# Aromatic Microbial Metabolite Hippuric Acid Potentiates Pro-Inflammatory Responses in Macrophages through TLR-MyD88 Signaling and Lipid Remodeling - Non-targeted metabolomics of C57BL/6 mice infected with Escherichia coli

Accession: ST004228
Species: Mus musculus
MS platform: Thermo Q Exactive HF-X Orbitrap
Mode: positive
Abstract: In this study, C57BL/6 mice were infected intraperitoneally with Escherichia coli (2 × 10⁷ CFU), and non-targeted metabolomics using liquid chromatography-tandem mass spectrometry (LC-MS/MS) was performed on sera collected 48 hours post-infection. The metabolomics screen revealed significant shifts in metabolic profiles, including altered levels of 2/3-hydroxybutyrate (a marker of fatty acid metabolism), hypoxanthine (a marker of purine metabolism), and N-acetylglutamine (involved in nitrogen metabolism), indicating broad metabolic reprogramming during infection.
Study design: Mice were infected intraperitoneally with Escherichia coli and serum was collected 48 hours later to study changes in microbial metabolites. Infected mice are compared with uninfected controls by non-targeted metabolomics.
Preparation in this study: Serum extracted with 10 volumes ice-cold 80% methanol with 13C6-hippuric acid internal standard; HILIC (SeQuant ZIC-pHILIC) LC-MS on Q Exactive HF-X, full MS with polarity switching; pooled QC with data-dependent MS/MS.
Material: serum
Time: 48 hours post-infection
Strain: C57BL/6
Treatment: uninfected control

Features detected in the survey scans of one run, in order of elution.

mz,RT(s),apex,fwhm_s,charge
59.0608,716,5.7e6,20,-
126.1030,716,2.5e6,33,1
116.0710,716,9.1e5,19,-
681.8599,716,3.6e5,9,-
652.3027,719,3.6e5,7,-
280.2641,719,2.6e5,231,-
681.9513,720,4.6e5,11,-
652.4320,720,4.2e5,14,-
204.1481,720,3.5e5,15,-
652.3900,720,3.4e5,18,-
204.1542,721,2.0e6,14,-
109.0764,721,7.0e5,39,-
198.9538,722,2.7e6,87,-
681.9973,723,4.2e5,16,-
162.1642,725,3.7e6,12,2
550.8824,725,6.4e5,123,-
357.2503,725,3.5e5,14,-
552.8462,726,8.3e5,149,-
625.1652,726,4.5e5,8,-
682.0886,726,2.7e5,9,-
205.1552,726,2.6e5,14,-
652.3441,727,6.7e5,5,-
179.1290,727,2.6e5,11,-
714.2831,728,4.1e5,6,-
194.0851,729,6.1e6,19,-
172.1337,729,2.4e6,201,-
176.9673,729,5.0e5,20,-
176.9772,729,3.9e5,7,-
714.4736,729,2.6e5,16,-
189.1603,730,3.3e6,5,-
164.1286,733,2.2e6,15,1
59.0608,735,5.7e6,17,-
652.3025,735,4.1e5,34,-
172.1336,738,2.4e6,27,-
176.9681,738,5.2e5,10,-
193.9936,738,2.5e5,29,-
61.0400,739,1.8e6,19,-
124.0873,739,1.4e6,69,-
714.3302,739,4.2e5,11,-
84.0811,739,3.8e5,12,-
652.2573,739,2.7e5,11,-
652.3444,740,4.4e5,10,-
100.1124,742,7.5e5,26,-
681.8142,742,3.3e5,14,-
59.0607,744,5.7e6,10,-
625.1649,744,3.6e5,24,-
135.1020,745,5.2e6,110,-
193.9935,745,2.9e5,26,-
171.0963,747,9.5e5,60,-
681.9967,747,3.3e5,10,-
714.2814,747,2.7e5,14,-
118.0866,748,6.0e6,92,-
198.9537,748,2.9e6,7,-
714.4725,748,2.7e5,11,-
190.0504,749,4.8e5,258,-
132.1023,749,4.4e5,19,-
210.0801,749,3.1e5,159,-
219.9948,753,2.8e5,160,-
202.5917,754,2.6e5,19,-
212.0910,755,6.7e5,14,-
193.9934,755,2.6e5,34,-
191.1395,757,1.9e6,12,1
411.9187,757,3.2e5,80,-
404.1758,759,2.7e5,18,-
194.0850,760,6.3e6,14,-
59.0607,760,5.6e6,17,-
151.0969,760,1.6e6,147,1
198.9537,761,2.9e6,14,-
61.0400,761,1.6e6,29,-
86.0967,761,6.5e5,19,-
682.0876,763,2.8e5,11,-
176.9673,766,4.6e5,24,-
110.0716,768,5.3e6,20,-
212.0898,768,5.8e5,56,-
115.0869,770,1.4e6,14,-
134.1008,770,6.0e5,14,-
70.0654,770,3.3e5,12,-
652.3462,770,2.9e5,5,-
59.0607,771,5.4e6,15,-
165.0885,774,5.7e6,7,-
714.3307,774,2.7e5,17,-
246.1818,775,4.8e6,11,1
72.0810,775,1.9e6,29,-
123.5946,775,6.3e5,9,-
217.1076,777,2.5e6,304,-
172.1336,777,2.4e6,17,-
130.0867,779,1.3e6,17,-
84.0811,779,6.3e5,12,-
681.9510,779,3.7e5,9,-
189.1351,780,1.7e6,15,1
194.0851,782,6.1e6,21,-
118.0866,782,6.0e6,26,-
137.0714,782,3.7e6,7,-
59.0607,783,5.4e6,16,-
394.8922,786,5.8e5,129,-
137.0714,788,4.4e6,10,1
260.1723,789,2.3e6,12,1
714.3777,789,2.6e5,18,-
165.0885,790,6.3e6,16,-
625.0395,790,2.8e5,6,-
88.0760,791,5.1e6,121,-
172.1337,791,2.6e6,51,-
176.9675,791,4.4e5,61,-
652.3019,791,3.1e5,12,-
61.0400,792,1.6e6,16,-
681.9068,795,2.9e5,26,-
198.9537,798,3.0e6,84,-
118.0866,799,5.9e6,8,-
212.0903,799,5.5e5,34,-
254.9491,799,4.7e5,129,-
253.0235,799,4.6e5,86,-
681.8133,799,3.0e5,7,-
165.0885,800,6.5e6,11,-
59.0607,801,5.2e6,20,-
160.0762,803,4.6e6,7,-
194.0851,804,6.4e6,6,-
147.1132,804,6.0e6,3,-
714.2342,805,2.5e5,14,-
177.1027,806,3.6e6,6,-
118.0795,809,1.3e6,61,-
164.0852,809,4.4e5,29,-
682.0889,809,2.8e5,15,-
118.0866,811,5.7e6,10,-
521.0237,811,3.7e5,14,-
610.1852,811,2.8e5,11,-
129.1026,812,9.3e5,11,-
212.1016,812,8.2e5,25,-
239.1065,812,3.8e5,21,-
521.0112,812,3.0e5,15,-
359.2046,812,3.0e5,11,-
345.0467,812,2.8e5,12,-
148.1102,813,6.5e5,11,-
174.1242,813,3.3e5,10,-
169.0952,813,2.8e5,14,-
499.0417,814,2.0e6,16,-
90.0949,814,5.7e5,11,-
345.0594,814,5.1e5,14,-
358.2012,815,1.6e6,11,-
323.0773,815,1.3e6,14,1
714.2817,815,3.7e5,8,-
137.1038,816,8.5e5,11,-
157.0743,816,6.4e5,40,-
95.0607,816,4.7e5,133,-
112.0760,816,2.9e5,11,-
155.1274,817,3.9e6,14,-
158.0815,817,4.0e5,81,-
675.0060,817,3.6e5,18,-
156.0805,818,4.4e5,41,-
234.0777,820,3.4e5,23,-
161.0795,821,5.0e6,12,-
135.1019,821,4.8e6,8,-
176.9762,821,4.2e5,16,-
160.0800,822,4.2e5,33,-
160.0721,824,3.8e5,20,-
88.0760,826,4.9e6,9,-
130.0867,826,3.9e6,8,-
160.0725,827,4.4e5,34,-
652.2577,827,2.7e5,7,-
194.0851,829,6.6e6,11,-
61.0400,829,1.8e6,12,-
212.0902,829,7.5e5,70,-
59.0607,831,5.4e6,25,1
176.9757,832,4.2e5,34,-
148.0761,832,2.7e5,37,-
165.0884,833,4.2e6,6,-
192.0898,833,2.9e5,16,-
195.1232,834,1.1e6,50,-
88.0760,835,4.7e6,5,-
175.1145,835,9.1e5,5,-
681.8591,835,2.9e5,8,-
114.0917,837,5.2e6,187,-
175.1385,839,6.6e5,12,-
175.1003,839,6.1e5,11,-
119.0859,839,2.7e5,146,-
116.0709,840,2.5e6,16,1
388.1907,840,6.2e5,34,-
112.0872,840,5.6e5,64,-
714.2836,840,4.3e5,10,-
445.1207,840,3.0e5,32,-
162.0827,840,2.6e5,31,-
165.0884,841,3.8e6,8,-
652.3018,841,4.0e5,9,-
184.1306,841,2.8e5,14,-
184.1244,842,9.7e5,15,-
164.0673,842,5.1e5,258,-
176.1165,843,2.9e6,16,-
130.0979,843,2.0e6,15,-
386.2073,843,1.9e6,10,-
158.0928,843,1.8e6,14,-
175.1230,843,1.5e6,14,-
175.1252,843,8.5e5,16,-
175.1121,843,4.1e5,16,-
175.1305,843,4.0e5,15,-
175.1330,843,3.5e5,14,-
175.1056,843,3.2e5,14,-
236.1134,843,2.7e5,156,-
175.1264,844,5.6e5,5,-
714.2337,844,4.4e5,7,-
165.0885,848,3.5e6,15,-
652.3906,848,5.2e5,8,-
